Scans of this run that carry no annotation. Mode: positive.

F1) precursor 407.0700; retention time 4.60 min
Ion m/z	Abund
112.116	21.7
113.117	6.5
149.026	20.7
149.035	7.7
171.043	16.1
193.051	85.9
194.056	15.8
215.030	100.0
216.026	6.9
216.038	9.7
242.082	6.5
266.184	6.7
273.037	15.7
291.078	13.0
291.090	10.4
292.090	9.3
305.149	9.3
325.094	10.1
345.173	8.7
349.059	9.4
349.088	12.4
390.169	7.7

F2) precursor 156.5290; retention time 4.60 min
Ion m/z	Abund
73.942	10.5
77.041	10.8
78.045	8.0
80.054	9.5
80.997	10.3
89.039	11.5
98.025	10.5
99.006	32.1
102.050	13.6
104.043	7.4
111.036	15.1
115.056	15.4
116.045	10.5
126.052	12.8
127.050	16.3
127.056	28.8
128.062	100.0
128.074	21.5
129.071	13.6
141.071	18.2
142.082	24.6
154.080	9.2

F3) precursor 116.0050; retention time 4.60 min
Ion m/z	Abund
53.006	26.3
70.027	35.1
71.014	26.3
83.051	30.7
89.035	33.6
89.044	26.3
90.045	84.7
91.047	49.0
91.053	100.0
91.058	48.2
99.010	36.5

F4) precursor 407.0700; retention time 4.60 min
Ion m/z	Abund
111.015	5.6
112.112	9.9
114.100	10.2
149.027	21.3
193.051	68.7
194.060	7.0
196.135	6.9
215.031	100.0
216.033	13.6
222.116	8.4
227.107	9.4
247.098	5.8
254.182	6.3
291.088	20.1
307.163	13.0
325.121	7.6
325.178	7.4
345.167	11.9
349.056	6.2
361.115	6.3
367.147	15.8
378.249	7.6

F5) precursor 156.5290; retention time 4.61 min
Ion m/z	Abund
70.030	4.2
78.037	13.0
89.040	3.5
99.012	32.3
100.011	3.9
102.047	4.0
103.052	4.0
107.067	4.5
111.046	3.5
115.052	8.0
115.058	23.5
116.057	5.9
116.070	3.5
127.055	35.8
127.063	6.3
128.063	100.0
129.063	6.8
129.070	7.5
141.072	22.3
142.077	9.5
154.063	3.7
154.073	18.8

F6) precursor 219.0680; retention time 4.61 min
Ion m/z	Abund
109.054	20.0
117.062	15.8
118.082	9.8
119.084	9.1
128.060	14.6
131.074	9.6
131.087	10.0
133.110	9.8
137.105	100.0
137.113	50.3
138.091	11.0
138.111	11.7
144.086	11.5
144.100	9.6
145.105	10.5
161.110	11.5
161.124	8.8
170.027	12.7
174.124	13.9
186.051	8.6
190.146	6.7
201.047	19.3

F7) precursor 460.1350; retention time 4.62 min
Ion m/z	Abund
112.110	16.7
133.085	19.7
133.091	22.1
139.054	9.3
149.019	19.1
152.070	15.6
152.077	14.8
164.101	10.9
191.111	9.1
196.063	12.6
207.059	9.3
207.069	39.4
251.141	10.7
261.967	14.7
265.107	100.0
266.110	46.5
273.113	10.1
275.110	10.4
331.193	9.1
345.113	13.8
345.126	16.0
417.163	17.0

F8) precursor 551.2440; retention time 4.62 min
Ion m/z	Abund
127.049	51.5
167.078	44.1
198.103	52.9
249.071	79.4
255.070	42.7
255.126	41.2
256.161	44.1
280.010	75.0
281.063	41.2
340.123	64.7
347.292	100.0
354.096	75.0
356.148	44.1
385.153	44.1
399.171	45.6
400.103	57.4
409.075	55.9
437.249	61.8
458.196	51.5
473.207	52.9
489.349	54.4
534.263	52.9

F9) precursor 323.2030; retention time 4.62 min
Ion m/z	Abund
91.058	8.2
100.113	8.2
112.039	9.9
112.044	8.0
112.111	49.6
112.118	21.5
113.114	10.5
129.070	13.3
130.053	14.5
142.048	9.1
149.017	7.1
159.077	75.1
180.141	9.1
184.130	12.0
195.080	15.2
205.137	8.7
223.146	8.7
224.080	10.3
241.078	9.5
241.156	100.0
242.168	8.5
293.232	14.4

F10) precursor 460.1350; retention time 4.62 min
Ion m/z	Abund
89.058	11.7
112.113	7.9
133.083	15.6
149.023	6.2
149.031	6.5
152.066	7.9
176.993	5.1
177.116	5.1
196.084	6.5
207.065	12.4
207.074	7.7
224.105	6.6
249.166	5.1
265.111	100.0
266.119	7.1
272.045	6.1
275.112	6.3
362.138	6.4
384.122	14.3
398.160	8.0
443.188	12.0
443.255	5.9

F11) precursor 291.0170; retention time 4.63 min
Ion m/z	Abund
81.045	41.2
91.055	21.8
95.096	6.4
109.040	9.0
112.042	6.6
119.098	6.6
127.052	100.0
128.045	6.3
136.081	8.4
157.099	6.4
161.055	6.3
163.126	76.6
164.126	9.1
189.060	10.2
192.089	7.9
192.111	10.7
200.163	18.1
205.131	6.0
209.130	90.4
210.078	6.6
210.113	8.1
210.137	6.4

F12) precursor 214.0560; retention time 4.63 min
Ion m/z	Abund
92.050	9.5
93.992	8.5
113.936	7.4
115.051	15.4
130.065	13.8
131.083	20.0
133.076	45.3
136.044	9.1
141.072	7.0
143.085	8.0
144.076	8.7
154.157	11.6
158.103	10.1
166.121	7.8
168.077	24.1
168.085	48.6
169.085	17.5
169.097	10.3
170.098	100.0
171.102	16.5
186.088	49.8
186.099	8.6

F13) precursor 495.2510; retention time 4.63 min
Ion m/z	Abund
112.110	20.6
149.024	24.9
149.033	26.7
162.056	17.5
207.065	61.0
225.124	22.5
237.091	16.2
265.111	100.0
265.764	14.6
266.107	16.2
277.072	16.8
286.120	19.4
321.109	16.8
346.728	19.0
358.115	15.2
391.104	51.4
392.121	21.6
396.073	16.8
421.159	28.6
437.139	19.0
478.166	13.7
478.234	26.0

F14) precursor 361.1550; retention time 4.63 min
Ion m/z	Abund
114.090	17.9
115.016	32.4
163.083	27.7
212.111	24.3
217.127	20.9
219.120	22.6
229.044	20.0
237.138	18.3
249.138	28.2
261.130	26.0
262.119	31.6
262.148	75.1
262.191	19.8
262.203	18.3
279.132	100.0
279.144	36.8
280.162	80.6
291.114	25.6
300.798	17.9
315.172	37.9
315.187	91.9
361.154	28.5

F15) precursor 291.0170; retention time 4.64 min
Ion m/z	Abund
81.045	45.9
81.051	23.4
91.047	5.5
91.057	42.1
109.040	16.5
119.086	5.5
123.078	5.5
127.050	77.8
129.068	5.3
146.058	5.3
149.022	6.1
149.030	7.0
163.121	66.4
171.088	6.5
174.057	6.0
200.165	13.4
209.127	100.0
209.139	42.9
210.118	5.1
232.080	6.7
245.172	7.6
247.107	6.9

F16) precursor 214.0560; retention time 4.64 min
Ion m/z	Abund
103.050	28.4
103.054	62.1
114.059	27.5
115.057	37.4
117.070	25.3
128.063	32.0
128.068	41.7
129.075	38.5
132.073	23.1
133.077	100.0
136.036	33.0
141.071	52.7
144.076	24.2
149.024	30.8
156.072	26.4
167.074	27.5
168.088	34.6
169.088	64.2
169.100	28.6
170.091	34.6
170.100	25.8
196.076	36.3

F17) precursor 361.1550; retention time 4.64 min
Ion m/z	Abund
99.078	17.7
132.065	33.2
145.084	18.1
149.026	13.8
158.061	13.7
179.118	14.8
194.049	14.5
218.108	13.5
235.156	20.4
261.128	15.1
261.163	29.6
262.105	14.5
262.145	42.9
262.226	25.0
263.140	33.2
279.136	100.0
279.148	30.0
280.144	19.5
280.161	43.2
302.120	13.9
307.916	15.1
315.181	52.3

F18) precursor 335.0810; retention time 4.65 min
Ion m/z	Abund
107.094	2.3
112.111	6.1
114.095	2.9
151.030	2.9
153.072	2.6
173.104	2.6
204.989	2.3
208.129	2.6
215.052	100.0
216.058	3.7
216.098	2.3
218.080	2.5
218.112	2.7
218.138	2.4
219.105	10.0
235.144	3.3
244.234	3.9
253.159	4.3
270.124	2.5
291.158	2.3
308.285	2.5
320.120	2.5

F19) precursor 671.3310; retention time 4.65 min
Ion m/z	Abund
305.098	100.0

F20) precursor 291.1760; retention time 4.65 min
Ion m/z	Abund
81.043	10.1
81.048	23.9
82.048	3.0
91.062	4.2
109.042	5.7
109.068	3.6
115.058	2.7
127.050	58.2
129.021	3.1
154.120	3.1
157.017	3.7
163.123	61.1
164.126	8.1
165.011	3.1
166.061	3.6
175.003	5.2
192.096	6.0
209.086	3.2
209.128	100.0
209.141	15.7
210.118	6.0
241.148	4.1

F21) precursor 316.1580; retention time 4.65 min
Ion m/z	Abund
83.084	5.2
103.051	3.5
112.114	100.0
112.122	12.5
113.117	8.1
121.095	5.4
132.018	5.0
149.021	6.0
149.093	2.8
153.076	2.8
189.141	4.0
197.107	3.2
204.978	3.0
204.987	6.6
214.186	2.8
216.110	2.9
234.156	3.3
235.152	6.0
235.186	3.0
241.153	3.5
299.186	2.9
316.153	8.0

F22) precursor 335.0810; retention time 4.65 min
Ion m/z	Abund
103.053	4.3
112.115	6.0
121.062	6.8
135.059	8.8
144.087	4.0
153.058	6.7
153.074	5.3
180.050	5.3
180.076	5.6
198.105	4.0
204.978	6.8
204.990	6.9
212.063	3.9
215.054	100.0
216.061	6.8
219.099	18.8
219.117	10.0
232.112	15.4
249.123	4.0
253.153	4.4
317.139	3.9
318.221	6.0

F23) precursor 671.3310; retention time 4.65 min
Ion m/z	Abund
579.158	100.0

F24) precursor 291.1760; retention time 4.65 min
Ion m/z	Abund
81.043	28.0
81.048	24.3
83.088	6.4
109.041	7.4
109.047	4.6
123.091	3.9
127.051	85.7
163.124	65.4
164.124	5.2
175.130	2.5
185.093	5.2
188.150	2.4
191.020	2.3
191.087	2.3
193.138	3.2
208.114	2.5
209.061	2.6
209.128	100.0
210.131	14.5
245.178	2.4
251.157	2.4
274.197	2.6

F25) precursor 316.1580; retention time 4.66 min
Ion m/z	Abund
83.092	6.7
93.991	4.0
112.112	100.0
113.118	6.5
120.080	3.0
124.040	2.8
132.017	3.3
143.097	2.7
149.025	4.2
153.079	3.1
160.987	4.5
167.083	4.4
177.073	4.2
189.972	3.4
204.977	6.4
204.988	5.8
205.982	3.0
211.126	3.2
217.133	3.1
228.125	3.2
234.123	3.5
235.182	2.9

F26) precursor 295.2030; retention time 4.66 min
Ion m/z	Abund
68.049	7.4
69.036	6.5
83.088	7.8
86.059	40.8
86.067	10.0
112.114	100.0
113.114	7.6
114.055	19.3
132.022	14.8
149.026	9.9
160.993	10.7
168.081	11.4
168.138	91.2
180.097	7.4
195.068	8.0
195.117	6.2
196.135	16.8
199.094	6.5
204.979	7.0
214.088	48.8
214.122	33.3
277.141	6.0

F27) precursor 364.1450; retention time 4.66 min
Ion m/z	Abund
112.115	2.0
121.024	2.7
149.024	100.0
207.067	55.4
208.074	2.6
260.105	2.8
283.161	2.6
347.187	5.5

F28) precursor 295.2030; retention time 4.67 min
Ion m/z	Abund
68.048	5.6
86.059	12.0
86.069	15.1
91.034	6.1
100.114	8.3
108.045	11.0
112.113	100.0
113.116	7.1
113.124	5.6
114.053	10.2
114.060	6.1
149.027	12.0
167.078	5.0
168.063	5.0
168.138	52.6
169.140	6.4
188.145	7.3
196.134	19.6
199.100	9.0
214.088	56.9
214.117	9.8
214.127	42.7

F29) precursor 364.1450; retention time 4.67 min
Ion m/z	Abund
149.024	100.0
150.025	3.1
150.033	2.9
207.065	46.1
208.071	2.9
307.153	4.2
347.188	5.9

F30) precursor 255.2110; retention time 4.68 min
Ion m/z	Abund
86.064	19.7
93.070	22.0
99.013	11.8
100.112	79.9
100.121	12.6
105.076	11.6
111.045	13.7
117.069	16.6
127.053	12.4
139.055	18.7
139.126	17.6
153.076	20.3
155.053	12.9
156.139	100.0
156.151	24.0
177.122	16.0
196.078	14.5
199.023	17.6
210.095	15.0
211.092	11.6
238.099	13.4
238.220	23.1

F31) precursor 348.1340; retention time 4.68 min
Ion m/z	Abund
106.067	25.4
112.112	49.1
122.062	27.6
146.062	21.9
152.118	21.9
167.079	21.9
176.068	23.7
218.093	36.8
220.136	96.3
233.166	29.8
248.125	95.5
248.134	45.3
249.131	29.8
266.066	29.4
266.136	25.0
266.148	22.0
266.180	58.3
274.238	25.4
280.163	58.8
291.113	35.5
291.125	100.0
318.097	27.2

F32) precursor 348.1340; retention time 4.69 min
Ion m/z	Abund
87.008	21.4
112.110	35.4
112.117	22.9
149.063	24.8
154.133	23.3
172.176	34.4
176.113	33.6
202.128	20.7
226.079	37.3
230.110	31.0
248.108	39.0
248.130	35.0
266.142	24.0
267.084	27.0
267.112	20.3
267.171	41.4
281.055	24.8
289.218	23.3
291.115	100.0
291.131	47.5
302.132	24.0
322.269	29.9

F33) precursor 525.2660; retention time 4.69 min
Ion m/z	Abund
136.110	4.9
212.080	6.1
225.115	5.0
243.146	5.5
262.037	5.0
263.028	6.4
293.125	5.6
302.100	8.0
319.112	11.1
340.157	6.5
368.080	5.0
384.195	5.8
387.216	5.8
392.691	5.8
424.202	6.1
439.136	4.9
445.213	8.1
467.180	5.9
476.225	5.5
507.280	100.0
508.172	7.6
508.270	8.0

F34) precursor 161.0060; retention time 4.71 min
Ion m/z	Abund
61.013	4.0
77.043	18.5
79.056	4.0
89.041	4.2
91.053	7.8
102.019	4.4
105.070	4.4
106.079	9.4
107.075	5.4
115.055	100.0
116.062	16.6
120.048	4.2
128.068	4.8
131.053	8.2
131.075	5.2
131.086	5.0
132.062	4.8
133.076	4.2
133.092	4.2
133.104	5.0
134.013	4.8
143.048	11.0

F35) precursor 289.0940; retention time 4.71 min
Ion m/z	Abund
83.070	45.2
105.028	11.8
105.035	10.2
105.066	12.4
112.109	19.2
117.009	11.2
119.091	10.1
142.017	16.0
155.029	55.2
155.035	100.0
156.033	12.4
161.109	21.5
162.051	9.8
173.045	45.5
202.135	17.0
207.074	20.3
207.111	9.5
208.137	10.3
217.159	10.3
231.078	20.7
231.091	78.5
272.066	13.6

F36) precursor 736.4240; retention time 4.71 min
Ion m/z	Abund
89.059	14.7
111.048	8.9
131.068	9.0
133.090	37.4
155.063	8.3
155.069	7.4
173.082	18.2
235.124	6.6
240.150	7.7
243.119	6.9
287.149	7.7
292.998	7.0
305.163	12.9
376.174	7.5
393.207	7.4
675.397	14.2
676.392	7.9
680.843	6.2
706.927	8.7
719.411	100.0
720.416	37.0
736.425	29.0

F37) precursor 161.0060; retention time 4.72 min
Ion m/z	Abund
69.036	3.4
89.040	3.9
91.051	4.9
91.056	3.5
105.071	8.5
106.077	8.0
107.049	6.7
107.089	3.4
115.057	100.0
116.056	10.4
117.060	3.1
119.083	3.8
128.058	8.6
128.063	4.9
131.058	3.1
133.102	5.1
134.093	3.9
143.054	16.6
144.041	3.1
144.055	4.1
146.081	3.4
146.106	3.8

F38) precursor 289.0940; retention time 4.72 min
Ion m/z	Abund
83.066	30.9
105.072	10.1
112.115	23.3
145.109	15.0
147.111	9.0
155.035	100.0
160.095	10.1
161.102	18.0
162.049	9.2
162.094	9.0
163.080	15.2
173.040	13.4
189.071	10.8
190.131	10.8
207.097	9.4
208.131	21.4
208.141	10.8
231.087	97.6
232.094	13.5
247.149	13.6
248.160	9.2
271.178	10.6

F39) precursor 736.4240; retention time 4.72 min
Ion m/z	Abund
89.062	15.1
133.083	12.8
133.090	37.2
155.073	9.3
177.112	25.3
199.094	11.7
199.110	7.8
221.140	7.8
287.150	14.5
305.165	10.6
441.090	7.9
480.272	10.1
481.246	7.2
528.142	11.5
613.355	7.5
631.353	10.9
684.869	8.9
699.759	9.0
719.409	100.0
720.394	15.9
720.432	16.7
736.424	26.3

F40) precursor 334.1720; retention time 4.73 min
Ion m/z	Abund
83.083	3.6
112.113	100.0
113.115	3.0
113.121	2.2
117.076	2.3
171.079	20.9
253.155	34.2
316.192	4.6

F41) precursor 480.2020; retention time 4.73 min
Ion m/z	Abund
149.024	14.7
163.069	2.0
167.030	3.2
167.039	7.1
180.105	6.1
181.087	7.2
189.070	2.2
198.116	5.0
207.066	61.0
208.064	2.2
208.074	3.0
225.078	3.2
239.128	4.5
254.124	2.0
265.109	100.0
266.113	11.5
450.302	3.1
480.208	3.5

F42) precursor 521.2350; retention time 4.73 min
Ion m/z	Abund
87.051	6.4
112.113	19.5
112.122	11.2
113.116	6.7
116.078	9.3
162.989	6.7
207.064	6.2
209.081	10.8
213.125	100.0
214.125	17.0
214.142	14.8
253.112	5.9
279.169	6.1
312.188	6.5
356.274	6.7
374.121	6.4
391.221	7.0
425.143	8.1
463.242	6.2
477.238	7.8
504.196	6.2
505.315	6.5

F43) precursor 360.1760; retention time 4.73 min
Ion m/z	Abund
108.091	20.3
112.114	100.0
140.990	19.9
149.022	48.1
182.073	26.1
184.087	27.7
199.082	30.3
203.132	35.7
204.107	29.1
213.005	23.7
214.012	23.2
251.092	36.4
255.076	55.3
261.194	23.7
262.110	29.2
262.121	34.7
278.131	41.0
278.177	20.8
294.081	25.7
315.213	23.7
324.262	22.8
342.223	43.5

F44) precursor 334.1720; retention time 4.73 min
Ion m/z	Abund
83.088	4.9
112.112	100.0
113.120	4.1
117.071	4.2
153.066	2.4
171.077	24.6
253.156	38.3

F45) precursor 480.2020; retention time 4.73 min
Ion m/z	Abund
112.110	2.0
149.018	5.3
149.025	10.1
149.039	2.2
163.079	2.8
167.035	9.9
180.103	5.8
180.114	2.3
181.091	4.8
198.116	4.3
198.125	2.1
207.066	68.4
208.067	4.4
239.130	2.1
265.108	100.0
266.114	11.1
435.214	2.0
480.205	3.1

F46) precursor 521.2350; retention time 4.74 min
Ion m/z	Abund
112.108	7.8
112.121	3.9
207.065	17.0
210.158	9.7
213.126	100.0
220.951	5.2
239.164	5.2
244.049	4.3
265.112	4.3
279.162	5.2
283.078	4.0
296.101	6.3
364.197	6.3
378.991	5.6
392.146	6.2
401.106	7.4
425.187	5.2
463.256	5.7
475.183	4.0
491.259	6.5
503.181	7.9
503.236	5.0

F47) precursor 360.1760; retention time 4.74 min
Ion m/z	Abund
108.072	54.6
112.109	71.0
112.119	54.0
120.080	40.2
126.128	32.5
133.072	36.2
135.056	36.8
136.048	35.0
149.024	71.4
153.070	35.0
162.063	31.3
186.074	39.9
196.111	31.3
215.137	28.8
227.079	30.0
243.180	31.1
253.102	45.4
262.146	53.4
278.148	78.6
279.181	31.3
343.170	36.2
360.178	100.0

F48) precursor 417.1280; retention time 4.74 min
Ion m/z	Abund
153.054	6.5
155.047	9.7
173.064	6.4
181.072	11.8
183.055	11.9
193.069	6.1
209.059	28.1
211.078	17.2
214.136	5.8
235.075	14.9
237.059	58.9
241.058	5.4
255.066	100.0
256.070	10.5
265.048	14.1
283.065	10.0
297.182	14.2
313.107	8.6
314.120	5.4
376.133	7.0
389.153	6.2
399.139	6.2

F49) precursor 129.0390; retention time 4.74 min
Ion m/z	Abund
68.998	6.7
76.026	6.7
77.035	3.5
77.044	10.4
78.044	5.5
78.050	5.0
79.048	4.4
79.054	14.8
95.958	3.7
101.039	9.2
101.042	3.7
102.049	47.6
103.049	8.2
103.059	15.1
126.046	16.2
127.052	100.0
127.063	34.3
129.035	4.9

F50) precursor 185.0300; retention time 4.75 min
Ion m/z	Abund
92.058	2.1
102.036	2.4
103.056	2.1
103.064	2.6
115.050	2.5
117.070	2.9
127.054	23.2
127.063	4.4
128.063	100.0
129.069	65.9
129.077	20.7
130.032	8.3
130.072	10.4
141.067	2.1
142.071	2.6
144.051	3.3
157.062	4.2

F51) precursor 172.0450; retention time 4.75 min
Ion m/z	Abund
71.933	17.1
94.023	17.3
94.032	100.0
103.056	22.5
104.049	24.0
104.057	33.4
115.056	25.9
115.064	17.3
116.061	19.6
117.069	15.8
127.056	70.8
127.065	17.3
128.049	13.7
128.059	24.5
129.034	15.3
129.065	27.0
141.070	18.8
143.081	13.7
144.079	14.4
144.089	25.5
154.063	23.7
154.071	23.9

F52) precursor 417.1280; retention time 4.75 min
Ion m/z	Abund
155.053	6.7
181.066	7.2
183.046	19.7
183.081	7.6
192.013	6.9
207.064	10.3
209.060	20.7
211.074	7.0
213.057	8.9
216.104	6.1
227.079	10.8
237.055	26.4
255.066	100.0
256.071	13.1
265.055	9.6
282.083	7.1
282.169	5.8
283.075	13.1
297.188	41.8
313.106	13.0
314.107	6.3
377.156	8.1

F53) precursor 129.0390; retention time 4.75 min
Ion m/z	Abund
74.017	3.4
76.030	2.9
77.040	13.2
77.043	25.4
78.051	2.7
79.046	4.3
101.037	3.1
102.048	28.2
103.050	16.3
103.058	4.3
115.055	3.4
126.048	25.3
127.053	100.0

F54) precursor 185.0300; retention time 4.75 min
Ion m/z	Abund
82.020	4.4
84.960	6.0
93.985	3.8
102.042	6.1
102.961	3.7
115.052	4.0
115.059	12.0
117.023	2.7
127.055	28.1
127.063	5.4
128.060	100.0
128.068	66.9
129.069	84.5
129.078	23.9
130.033	9.5
130.070	8.3
141.071	2.8
156.089	2.9
157.063	3.3
157.071	3.9
158.060	3.2
171.112	3.2

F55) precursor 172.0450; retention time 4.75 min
Ion m/z	Abund
71.934	39.3
91.060	24.4
94.029	100.0
103.055	56.3
104.051	62.4
105.035	27.6
112.962	31.5
115.054	92.5
115.062	35.4
117.073	33.9
118.077	24.0
127.055	91.0
128.056	27.0
128.063	29.7
129.073	59.6
130.073	32.1
132.061	22.1
143.083	40.1
144.087	54.7
152.062	26.7
154.068	68.3
157.069	35.2

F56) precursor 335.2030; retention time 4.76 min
Ion m/z	Abund
112.116	3.2
153.067	4.2
171.077	57.9
253.155	100.0
254.158	10.7

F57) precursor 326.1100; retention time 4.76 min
Ion m/z	Abund
83.085	3.6
112.110	8.8
128.071	5.8
142.080	4.1
151.042	6.4
151.120	3.7
155.082	3.8
157.065	10.9
169.100	3.6
170.065	3.7
179.063	5.1
200.071	100.0
201.076	10.2
213.192	5.2
226.049	47.3
226.061	27.9
227.055	10.4
244.062	99.5
244.129	6.8
245.046	5.9
245.064	9.7
245.147	4.2

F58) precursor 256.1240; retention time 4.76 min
Ion m/z	Abund
59.050	8.5
70.031	10.8
70.070	13.6
83.087	37.8
98.024	100.0
98.094	12.6
111.079	8.5
116.036	14.0
116.044	16.1
123.014	18.2
124.045	12.1
142.124	7.4
160.051	9.8
165.066	9.8
174.074	7.4
175.089	23.7
182.068	14.1
184.002	7.4
200.130	11.0
211.047	12.8
238.156	13.4
247.216	9.5

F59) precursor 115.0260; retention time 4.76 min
Ion m/z	Abund
62.010	14.5
63.021	22.1
74.001	12.8
74.018	19.2
75.023	15.1
76.027	13.4
89.039	100.0
89.045	32.6
113.040	11.1

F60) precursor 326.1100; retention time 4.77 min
Ion m/z	Abund
112.107	5.1
112.117	5.2
113.117	7.0
143.050	4.5
149.063	5.6
157.061	7.4
182.101	7.5
196.181	6.0
200.071	92.8
200.092	8.9
201.061	6.2
201.076	10.0
226.052	56.9
226.091	7.1
227.070	8.0
244.062	100.0
244.137	5.5
245.070	14.8
245.130	5.2
245.158	5.0
269.105	5.1
309.220	7.7

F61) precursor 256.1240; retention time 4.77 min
Ion m/z	Abund
55.053	10.3
81.067	11.8
83.086	16.1
98.022	100.0
98.029	27.2
98.034	13.4
101.054	9.8
105.049	16.9
115.065	15.5
116.036	35.6
136.087	12.3
151.062	23.2
158.093	24.7
165.062	12.6
175.045	10.9
175.053	11.7
175.092	11.4
183.053	10.9
186.111	12.3
197.032	15.2
220.132	9.8
242.109	12.0

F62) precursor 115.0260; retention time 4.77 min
Ion m/z	Abund
53.023	15.9
63.022	35.0
64.027	10.6
70.029	10.1
73.010	18.0
74.018	9.6
75.007	24.9
84.002	12.7
89.036	100.0
89.042	84.1

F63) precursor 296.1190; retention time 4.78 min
Ion m/z	Abund
81.072	2.6
109.101	2.2
123.088	2.6
123.120	19.3
125.061	3.0
133.063	4.2
133.074	2.3
169.134	2.5
170.096	3.6
170.105	3.9
197.042	6.5
199.098	3.1
201.097	2.8
214.088	100.0
214.120	4.4
214.133	5.5
215.091	4.6
215.114	3.1
215.136	10.6
215.146	7.4

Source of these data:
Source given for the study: cover crops
Preparation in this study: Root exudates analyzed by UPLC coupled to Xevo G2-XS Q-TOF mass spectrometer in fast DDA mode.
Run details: material: root exudate
Dataset: CoverCrop RootExudates LCMS/MS DDA
Keywords: cover crops
